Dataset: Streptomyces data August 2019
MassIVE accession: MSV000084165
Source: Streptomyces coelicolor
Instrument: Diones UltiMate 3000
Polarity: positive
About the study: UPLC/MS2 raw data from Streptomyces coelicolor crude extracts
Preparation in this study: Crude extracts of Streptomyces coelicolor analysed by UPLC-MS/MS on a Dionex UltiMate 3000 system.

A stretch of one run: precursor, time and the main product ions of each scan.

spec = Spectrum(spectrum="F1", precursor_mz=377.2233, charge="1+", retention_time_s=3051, peak_mz=[135.056, 147.055, 148.063, 161.071, 229.158, 239.082, 241.159, 269.154, 282.185, 287.165, 310.180, 320.153, 321.160, 332.201, 349.227, 359.212, 360.196, 377.222], intensity=[31, 38, 27, 45, 12, 31, 34, 312, 22, 24, 13, 12, 28, 28, 143, 159, 33, 1000])

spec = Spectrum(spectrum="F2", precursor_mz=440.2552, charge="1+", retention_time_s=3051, peak_mz=[161.071, 175.087, 177.066, 187.051, 201.066, 218.093, 219.077, 408.229, 422.244, 440.254], intensity=[34, 1000, 440, 83, 229, 133, 305, 38, 134, 461])

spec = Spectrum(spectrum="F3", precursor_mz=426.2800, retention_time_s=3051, peak_mz=[161.071, 175.086, 177.066, 191.179, 206.191, 219.077, 232.207, 234.184, 248.202, 302.212, 303.206, 376.238, 377.221, 380.269, 394.249, 408.267, 409.249, 426.277], intensity=[46, 312, 306, 42, 59, 156, 57, 100, 38, 59, 42, 55, 48, 48, 1000, 382, 123, 588])

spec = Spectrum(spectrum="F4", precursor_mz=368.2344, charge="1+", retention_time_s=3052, peak_mz=[110.072, 121.030, 136.051, 177.128, 233.190, 285.858, 368.233], intensity=[11, 10, 252, 16, 146, 11, 1000])

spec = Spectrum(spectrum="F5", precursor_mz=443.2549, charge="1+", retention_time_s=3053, peak_mz=[175.087, 177.066, 187.050, 201.066, 219.077, 425.243, 443.255], intensity=[52, 133, 221, 1000, 53, 168, 354])

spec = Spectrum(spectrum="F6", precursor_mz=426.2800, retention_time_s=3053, peak_mz=[175.086, 176.071, 177.066, 187.052, 206.191, 219.077, 232.206, 234.186, 302.213, 303.207, 318.207, 366.254, 376.234, 380.268, 394.250, 408.267, 409.249, 426.279], intensity=[336, 50, 295, 55, 47, 191, 68, 126, 58, 133, 71, 128, 43, 74, 1000, 459, 143, 631])

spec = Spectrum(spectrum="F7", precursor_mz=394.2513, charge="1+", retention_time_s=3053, peak_mz=[162.066, 269.154, 349.227, 359.212, 377.222, 394.249], intensity=[65, 104, 39, 45, 910, 1000])

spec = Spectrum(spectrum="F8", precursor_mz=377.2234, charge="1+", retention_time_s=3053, peak_mz=[135.055, 147.055, 161.071, 239.082, 241.159, 269.154, 287.164, 296.152, 304.157, 309.160, 310.178, 317.164, 322.167, 331.217, 349.227, 359.212, 360.196, 377.222], intensity=[27, 57, 56, 15, 46, 312, 36, 13, 14, 13, 12, 15, 13, 14, 161, 161, 38, 1000])

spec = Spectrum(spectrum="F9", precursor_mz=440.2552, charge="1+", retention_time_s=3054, peak_mz=[175.087, 177.066, 187.051, 187.148, 201.066, 218.092, 219.077, 408.228, 422.244, 440.255], intensity=[1000, 389, 73, 31, 264, 101, 277, 36, 126, 421])

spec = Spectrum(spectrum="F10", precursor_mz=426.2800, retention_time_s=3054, peak_mz=[161.072, 175.086, 176.072, 177.066, 219.077, 232.206, 234.186, 269.014, 303.207, 318.207, 363.247, 376.239, 380.272, 394.249, 408.265, 409.251, 426.278], intensity=[38, 286, 34, 302, 204, 110, 55, 33, 61, 49, 33, 40, 49, 1000, 434, 119, 506])

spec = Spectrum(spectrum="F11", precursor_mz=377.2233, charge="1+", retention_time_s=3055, peak_mz=[135.055, 147.055, 148.063, 161.071, 239.081, 241.159, 258.185, 269.154, 287.164, 295.144, 304.158, 309.159, 321.159, 332.202, 349.228, 359.212, 360.197, 377.222], intensity=[16, 58, 13, 51, 34, 39, 13, 345, 28, 12, 14, 13, 27, 24, 162, 167, 33, 1000])

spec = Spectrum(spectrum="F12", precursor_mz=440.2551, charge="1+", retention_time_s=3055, peak_mz=[175.087, 177.066, 187.050, 201.066, 218.093, 219.076, 408.229, 422.244, 440.254], intensity=[1000, 376, 81, 231, 105, 278, 33, 122, 378])

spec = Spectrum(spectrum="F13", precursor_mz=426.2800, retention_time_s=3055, peak_mz=[161.072, 175.086, 177.066, 187.050, 219.077, 232.206, 234.185, 250.218, 302.212, 303.209, 327.208, 352.435, 366.256, 380.267, 394.249, 408.268, 409.247, 426.277], intensity=[48, 266, 238, 34, 227, 55, 114, 34, 56, 57, 35, 36, 47, 94, 1000, 320, 137, 543])

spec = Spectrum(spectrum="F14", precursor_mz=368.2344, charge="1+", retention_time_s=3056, peak_mz=[136.051, 163.112, 177.129, 180.861, 233.189, 364.056, 368.233], intensity=[215, 21, 16, 10, 154, 13, 1000])

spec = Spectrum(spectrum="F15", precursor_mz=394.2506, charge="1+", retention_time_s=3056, peak_mz=[162.066, 269.154, 349.228, 359.212, 377.222, 394.249], intensity=[68, 102, 37, 45, 812, 1000])

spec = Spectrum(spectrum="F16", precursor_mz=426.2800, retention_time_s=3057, peak_mz=[83.064, 175.087, 177.065, 206.191, 219.076, 232.206, 234.185, 302.211, 303.208, 318.204, 363.242, 376.238, 380.271, 394.249, 408.267, 409.250, 426.278], intensity=[36, 273, 251, 63, 277, 56, 119, 49, 115, 37, 35, 40, 53, 1000, 391, 121, 645])

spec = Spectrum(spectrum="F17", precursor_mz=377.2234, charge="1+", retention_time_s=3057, peak_mz=[68.050, 135.055, 147.056, 148.063, 161.071, 239.081, 241.158, 258.184, 269.154, 282.185, 287.163, 304.157, 309.159, 332.201, 349.227, 359.211, 360.198, 377.222], intensity=[15, 31, 60, 15, 54, 17, 42, 16, 338, 15, 31, 16, 15, 27, 163, 151, 39, 1000])

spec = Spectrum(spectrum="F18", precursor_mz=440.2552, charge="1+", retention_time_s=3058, peak_mz=[175.087, 177.066, 187.051, 201.066, 218.092, 219.077, 408.230, 422.244, 440.255], intensity=[1000, 417, 81, 252, 111, 274, 31, 113, 389])

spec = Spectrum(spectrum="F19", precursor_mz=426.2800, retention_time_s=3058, peak_mz=[161.071, 175.087, 176.072, 177.066, 191.179, 219.077, 232.206, 234.186, 250.219, 302.211, 303.206, 318.207, 376.239, 380.269, 394.248, 408.266, 409.249, 426.278], intensity=[47, 257, 32, 269, 44, 229, 104, 106, 35, 46, 54, 117, 52, 57, 1000, 341, 122, 500])

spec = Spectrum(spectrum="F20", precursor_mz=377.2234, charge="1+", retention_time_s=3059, peak_mz=[135.055, 147.056, 148.063, 161.071, 239.082, 241.159, 269.154, 282.184, 287.165, 295.144, 307.143, 309.159, 310.179, 332.202, 349.227, 359.212, 360.197, 377.222], intensity=[37, 45, 15, 58, 24, 46, 340, 24, 26, 13, 12, 30, 15, 29, 147, 139, 31, 1000])

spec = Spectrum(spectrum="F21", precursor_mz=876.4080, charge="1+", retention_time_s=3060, peak_mz=[94.129, 205.043, 262.162, 424.242, 615.271, 743.793, 876.410], intensity=[50, 820, 378, 1000, 51, 61, 354])

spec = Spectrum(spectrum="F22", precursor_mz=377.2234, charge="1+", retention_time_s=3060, peak_mz=[135.056, 147.055, 161.071, 239.082, 241.159, 269.154, 282.185, 287.165, 304.158, 309.160, 317.166, 320.150, 321.159, 332.200, 349.227, 359.212, 360.195, 377.222], intensity=[30, 41, 60, 38, 30, 336, 15, 25, 30, 29, 13, 15, 15, 29, 147, 173, 43, 1000])

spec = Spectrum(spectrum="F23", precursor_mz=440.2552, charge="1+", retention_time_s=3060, peak_mz=[175.087, 177.066, 187.050, 201.066, 218.092, 219.077, 408.227, 422.244, 440.255], intensity=[1000, 445, 86, 265, 105, 320, 38, 120, 377])

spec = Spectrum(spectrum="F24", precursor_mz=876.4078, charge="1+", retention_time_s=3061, peak_mz=[111.872, 180.963, 205.043, 207.077, 255.099, 262.163, 309.000, 424.242, 876.406], intensity=[34, 33, 983, 64, 79, 436, 36, 1000, 380])

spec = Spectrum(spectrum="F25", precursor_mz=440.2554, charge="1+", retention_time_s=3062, peak_mz=[175.087, 177.066, 187.050, 201.066, 218.093, 219.077, 408.228, 422.244, 440.255], intensity=[1000, 426, 93, 266, 118, 302, 31, 108, 369])

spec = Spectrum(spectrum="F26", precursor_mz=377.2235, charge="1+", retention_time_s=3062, peak_mz=[68.050, 92.050, 147.056, 148.063, 161.071, 239.081, 241.159, 269.154, 282.184, 287.164, 304.157, 309.160, 321.159, 332.201, 349.227, 359.211, 360.194, 377.222], intensity=[12, 12, 48, 23, 56, 31, 31, 331, 14, 25, 13, 29, 14, 26, 166, 140, 30, 1000])

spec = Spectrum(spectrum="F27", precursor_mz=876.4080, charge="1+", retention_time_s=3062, peak_mz=[205.043, 207.077, 255.098, 262.163, 273.107, 424.242, 876.407], intensity=[1000, 58, 123, 428, 37, 930, 362])

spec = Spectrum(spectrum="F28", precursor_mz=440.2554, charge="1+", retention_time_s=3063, peak_mz=[175.087, 177.066, 187.050, 201.066, 218.092, 219.077, 422.244, 440.255], intensity=[1000, 446, 103, 245, 93, 321, 119, 402])

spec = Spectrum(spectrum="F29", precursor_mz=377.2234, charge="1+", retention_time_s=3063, peak_mz=[135.056, 147.055, 148.063, 161.071, 239.082, 241.159, 258.185, 269.154, 282.186, 287.165, 304.155, 309.160, 321.160, 332.200, 349.228, 359.212, 360.195, 377.222], intensity=[38, 57, 29, 64, 35, 36, 14, 324, 12, 32, 13, 16, 13, 14, 148, 142, 40, 1000])

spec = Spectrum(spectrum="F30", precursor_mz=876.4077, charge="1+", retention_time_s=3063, peak_mz=[205.043, 207.077, 213.087, 255.098, 262.162, 390.256, 424.242, 876.408], intensity=[957, 75, 32, 97, 326, 37, 1000, 415])

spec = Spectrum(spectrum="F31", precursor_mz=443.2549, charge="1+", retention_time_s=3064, peak_mz=[175.087, 177.066, 187.050, 201.066, 219.076, 425.245, 443.255], intensity=[78, 148, 198, 1000, 70, 163, 385])

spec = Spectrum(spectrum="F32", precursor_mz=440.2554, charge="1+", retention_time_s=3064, peak_mz=[161.071, 175.087, 177.066, 187.050, 201.066, 218.092, 219.077, 408.229, 422.244, 440.255], intensity=[33, 1000, 463, 90, 272, 99, 321, 39, 120, 412])

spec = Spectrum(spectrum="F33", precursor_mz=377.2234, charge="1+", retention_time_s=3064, peak_mz=[135.055, 147.055, 148.063, 161.071, 185.095, 239.081, 241.158, 253.096, 269.154, 282.187, 287.163, 304.156, 307.145, 332.200, 349.227, 359.211, 360.194, 377.221], intensity=[21, 42, 12, 37, 11, 19, 35, 12, 340, 11, 20, 15, 16, 12, 149, 137, 49, 1000])

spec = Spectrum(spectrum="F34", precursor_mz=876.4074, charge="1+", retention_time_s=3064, peak_mz=[205.043, 207.077, 213.087, 255.098, 262.163, 273.109, 390.252, 424.242, 876.406], intensity=[968, 90, 34, 79, 375, 37, 36, 1000, 504])

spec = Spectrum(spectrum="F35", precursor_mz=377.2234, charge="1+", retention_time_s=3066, peak_mz=[68.050, 135.055, 147.055, 148.064, 161.071, 239.081, 241.159, 269.154, 287.162, 292.159, 309.158, 310.180, 317.164, 332.201, 349.227, 359.211, 360.192, 377.221], intensity=[22, 24, 47, 12, 71, 41, 21, 302, 18, 12, 15, 15, 13, 18, 120, 132, 18, 1000])

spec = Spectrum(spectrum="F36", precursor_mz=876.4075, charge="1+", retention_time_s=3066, peak_mz=[205.043, 207.076, 213.088, 255.098, 262.162, 390.254, 424.242, 876.408], intensity=[984, 120, 35, 98, 402, 36, 1000, 429])

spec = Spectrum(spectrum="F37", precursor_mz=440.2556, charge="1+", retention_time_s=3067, peak_mz=[161.071, 175.087, 176.070, 177.066, 187.050, 201.066, 218.092, 219.076, 222.185, 408.229, 422.244, 440.255], intensity=[35, 1000, 34, 503, 91, 292, 94, 341, 30, 34, 141, 410])

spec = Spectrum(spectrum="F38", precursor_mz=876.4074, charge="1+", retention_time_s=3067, peak_mz=[205.043, 207.077, 255.099, 262.162, 273.108, 390.254, 424.242, 876.404], intensity=[939, 87, 110, 421, 61, 66, 1000, 430])

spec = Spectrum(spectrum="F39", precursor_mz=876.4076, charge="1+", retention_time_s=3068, peak_mz=[205.043, 207.077, 255.098, 262.162, 390.255, 424.242, 876.406], intensity=[934, 79, 105, 345, 34, 1000, 363])

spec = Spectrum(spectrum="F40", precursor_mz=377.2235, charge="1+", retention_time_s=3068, peak_mz=[68.050, 135.055, 147.055, 158.811, 161.070, 177.819, 223.084, 239.081, 241.158, 269.154, 306.173, 309.160, 317.159, 332.201, 349.228, 359.210, 360.195, 377.221], intensity=[18, 21, 51, 13, 56, 13, 14, 17, 22, 321, 14, 15, 15, 23, 142, 127, 22, 1000])

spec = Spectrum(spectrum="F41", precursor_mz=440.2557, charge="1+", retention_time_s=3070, peak_mz=[175.087, 176.070, 177.066, 187.051, 201.066, 218.093, 219.077, 408.228, 422.244, 440.255], intensity=[1000, 34, 519, 93, 289, 103, 370, 38, 131, 383])

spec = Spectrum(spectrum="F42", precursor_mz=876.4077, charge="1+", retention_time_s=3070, peak_mz=[126.055, 205.043, 207.077, 255.097, 262.163, 390.256, 424.242, 876.407], intensity=[31, 920, 81, 104, 365, 65, 1000, 443])

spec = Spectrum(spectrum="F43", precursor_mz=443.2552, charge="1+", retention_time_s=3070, peak_mz=[175.086, 177.066, 187.050, 201.066, 219.076, 425.245, 443.254], intensity=[121, 151, 273, 1000, 38, 185, 458])

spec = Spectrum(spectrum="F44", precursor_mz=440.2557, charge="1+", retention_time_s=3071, peak_mz=[161.071, 175.087, 176.070, 177.066, 187.051, 201.066, 218.093, 219.077, 408.229, 422.244, 440.255], intensity=[32, 1000, 34, 506, 99, 297, 119, 345, 35, 133, 393])

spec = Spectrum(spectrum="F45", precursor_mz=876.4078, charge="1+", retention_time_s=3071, peak_mz=[205.043, 207.077, 255.098, 262.162, 273.109, 424.242, 876.405], intensity=[939, 107, 89, 387, 62, 1000, 403])

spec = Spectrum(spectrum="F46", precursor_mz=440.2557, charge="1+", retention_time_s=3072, peak_mz=[161.071, 175.087, 176.070, 177.066, 187.050, 201.066, 218.093, 219.076, 408.229, 422.244, 440.255], intensity=[33, 1000, 36, 568, 113, 290, 114, 363, 45, 145, 388])

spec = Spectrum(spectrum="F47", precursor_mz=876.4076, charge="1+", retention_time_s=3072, peak_mz=[205.043, 207.077, 255.098, 262.163, 424.242, 876.406], intensity=[993, 87, 112, 434, 1000, 436])

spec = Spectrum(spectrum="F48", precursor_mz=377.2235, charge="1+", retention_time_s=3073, peak_mz=[161.071, 264.083, 269.154, 282.698, 349.228, 359.211, 377.218], intensity=[75, 61, 340, 47, 181, 102, 1000])

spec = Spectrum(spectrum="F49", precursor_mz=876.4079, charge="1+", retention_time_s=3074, peak_mz=[205.043, 207.077, 255.097, 262.162, 273.108, 424.242, 876.406], intensity=[1000, 89, 136, 423, 59, 988, 426])

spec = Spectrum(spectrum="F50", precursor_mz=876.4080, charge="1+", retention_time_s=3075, peak_mz=[205.043, 207.077, 213.087, 255.098, 262.162, 273.108, 390.257, 424.242, 876.407], intensity=[955, 99, 34, 121, 361, 38, 39, 1000, 429])

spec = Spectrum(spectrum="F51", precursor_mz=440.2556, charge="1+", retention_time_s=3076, peak_mz=[161.071, 175.087, 176.071, 177.066, 187.050, 201.066, 218.093, 219.077, 222.185, 408.226, 422.244, 440.255], intensity=[31, 1000, 36, 560, 112, 307, 113, 408, 37, 51, 144, 411])

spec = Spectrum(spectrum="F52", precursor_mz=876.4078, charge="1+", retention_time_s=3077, peak_mz=[205.043, 207.076, 213.087, 255.098, 262.163, 390.253, 424.243, 876.408], intensity=[940, 122, 32, 102, 388, 63, 1000, 474])

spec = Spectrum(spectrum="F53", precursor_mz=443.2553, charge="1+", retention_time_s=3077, peak_mz=[175.087, 176.091, 177.066, 187.050, 201.066, 219.077, 237.087, 425.244, 443.255], intensity=[139, 45, 158, 199, 1000, 87, 38, 162, 427])

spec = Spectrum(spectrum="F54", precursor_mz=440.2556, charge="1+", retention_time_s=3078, peak_mz=[161.071, 175.087, 176.070, 177.066, 187.050, 201.066, 218.092, 219.077, 222.185, 408.228, 422.244, 440.255], intensity=[32, 1000, 39, 604, 107, 307, 113, 437, 32, 53, 163, 450])

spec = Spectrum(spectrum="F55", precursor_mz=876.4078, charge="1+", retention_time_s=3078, peak_mz=[126.056, 205.043, 207.077, 255.096, 262.162, 273.108, 424.242, 876.406], intensity=[30, 905, 99, 105, 417, 57, 1000, 453])

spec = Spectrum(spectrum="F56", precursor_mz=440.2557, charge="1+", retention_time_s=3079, peak_mz=[161.071, 175.087, 176.070, 177.066, 187.050, 201.066, 218.093, 219.077, 222.185, 408.228, 422.243, 440.255], intensity=[34, 1000, 52, 634, 136, 319, 118, 488, 36, 45, 156, 510])

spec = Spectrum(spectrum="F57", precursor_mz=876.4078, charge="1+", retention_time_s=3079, peak_mz=[205.043, 207.077, 255.098, 262.162, 390.253, 424.242, 876.406], intensity=[977, 71, 106, 433, 56, 1000, 423])

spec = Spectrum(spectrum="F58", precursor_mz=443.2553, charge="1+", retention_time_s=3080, peak_mz=[175.087, 176.090, 177.066, 187.050, 201.066, 219.077, 237.087, 425.243, 443.254], intensity=[199, 43, 172, 239, 1000, 106, 85, 175, 472])

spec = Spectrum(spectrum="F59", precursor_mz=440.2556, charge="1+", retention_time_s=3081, peak_mz=[175.087, 176.070, 177.066, 187.050, 201.066, 218.093, 219.077, 222.185, 408.228, 422.243, 440.255], intensity=[1000, 35, 676, 126, 318, 105, 493, 41, 46, 171, 495])

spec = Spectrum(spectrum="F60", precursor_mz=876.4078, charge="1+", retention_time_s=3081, peak_mz=[126.055, 205.043, 207.077, 255.098, 262.162, 424.242, 876.405], intensity=[49, 1000, 84, 95, 371, 971, 465])

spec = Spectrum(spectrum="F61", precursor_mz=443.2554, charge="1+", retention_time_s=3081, peak_mz=[175.086, 176.090, 177.066, 187.050, 201.066, 219.077, 237.088, 425.245, 443.254], intensity=[144, 41, 178, 267, 1000, 122, 90, 182, 384])

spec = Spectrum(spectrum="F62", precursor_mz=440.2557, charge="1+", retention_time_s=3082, peak_mz=[161.071, 175.087, 176.071, 177.066, 187.050, 187.149, 201.066, 218.092, 219.076, 222.186, 408.231, 422.242, 440.255], intensity=[36, 1000, 43, 684, 139, 34, 300, 123, 477, 43, 42, 161, 449])

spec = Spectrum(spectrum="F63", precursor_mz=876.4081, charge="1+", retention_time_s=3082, peak_mz=[205.043, 207.077, 255.099, 262.163, 273.109, 390.254, 424.242, 876.406], intensity=[807, 87, 103, 318, 59, 31, 1000, 356])

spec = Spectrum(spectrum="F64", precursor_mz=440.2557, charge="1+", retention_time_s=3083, peak_mz=[161.071, 175.087, 176.070, 177.066, 187.050, 201.066, 218.093, 219.077, 222.185, 408.229, 422.242, 440.254], intensity=[50, 1000, 51, 751, 157, 322, 123, 555, 41, 57, 178, 553])

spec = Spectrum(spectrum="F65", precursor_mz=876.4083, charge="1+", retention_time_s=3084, peak_mz=[205.043, 207.077, 255.098, 262.163, 390.254, 424.242, 876.407], intensity=[924, 122, 105, 394, 43, 1000, 454])

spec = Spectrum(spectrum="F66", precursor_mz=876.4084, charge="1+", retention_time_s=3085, peak_mz=[205.043, 207.077, 255.099, 262.162, 424.242, 876.404], intensity=[820, 85, 115, 386, 1000, 375])

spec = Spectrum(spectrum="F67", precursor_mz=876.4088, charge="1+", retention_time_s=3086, peak_mz=[78.972, 205.043, 207.077, 255.098, 262.163, 424.242, 424.295, 426.177, 441.844, 477.663, 876.411], intensity=[35, 844, 73, 52, 407, 1000, 60, 36, 33, 35, 393])

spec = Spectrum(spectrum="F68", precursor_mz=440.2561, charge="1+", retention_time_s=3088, peak_mz=[161.071, 175.087, 176.071, 177.066, 187.050, 201.066, 218.093, 219.076, 222.186, 408.228, 422.242, 440.255], intensity=[53, 1000, 36, 703, 144, 305, 133, 495, 43, 56, 176, 491])

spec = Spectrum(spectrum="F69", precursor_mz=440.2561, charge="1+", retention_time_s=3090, peak_mz=[161.071, 175.087, 176.071, 177.066, 187.050, 201.066, 218.092, 219.077, 222.185, 408.228, 422.237, 440.254], intensity=[38, 1000, 34, 627, 121, 281, 116, 465, 43, 62, 120, 420])

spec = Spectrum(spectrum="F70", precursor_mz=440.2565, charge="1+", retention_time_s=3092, peak_mz=[175.087, 176.070, 177.066, 187.050, 201.066, 218.092, 219.077, 222.186, 408.229, 422.239, 440.255], intensity=[1000, 42, 634, 120, 281, 101, 475, 41, 51, 134, 427])

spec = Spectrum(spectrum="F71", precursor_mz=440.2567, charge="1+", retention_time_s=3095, peak_mz=[175.087, 177.066, 187.051, 187.149, 201.066, 218.092, 219.077, 222.186, 408.229, 422.239, 440.254], intensity=[1000, 668, 123, 30, 244, 106, 480, 51, 56, 129, 302])

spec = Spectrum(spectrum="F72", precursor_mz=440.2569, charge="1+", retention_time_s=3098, peak_mz=[175.087, 177.066, 187.051, 201.066, 218.093, 219.076, 222.186, 407.230, 408.227, 422.240, 440.255], intensity=[1000, 550, 90, 242, 91, 458, 65, 54, 59, 142, 287])

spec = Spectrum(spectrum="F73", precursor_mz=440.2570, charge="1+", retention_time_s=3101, peak_mz=[175.087, 177.066, 187.051, 201.066, 218.093, 219.076, 390.218, 407.228, 408.230, 422.246, 440.253], intensity=[1000, 565, 101, 252, 78, 306, 33, 96, 34, 120, 312])

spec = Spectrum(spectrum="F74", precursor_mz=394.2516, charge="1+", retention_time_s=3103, peak_mz=[162.066, 269.154, 349.228, 359.213, 376.238, 377.222, 394.249], intensity=[87, 103, 46, 36, 32, 911, 1000])
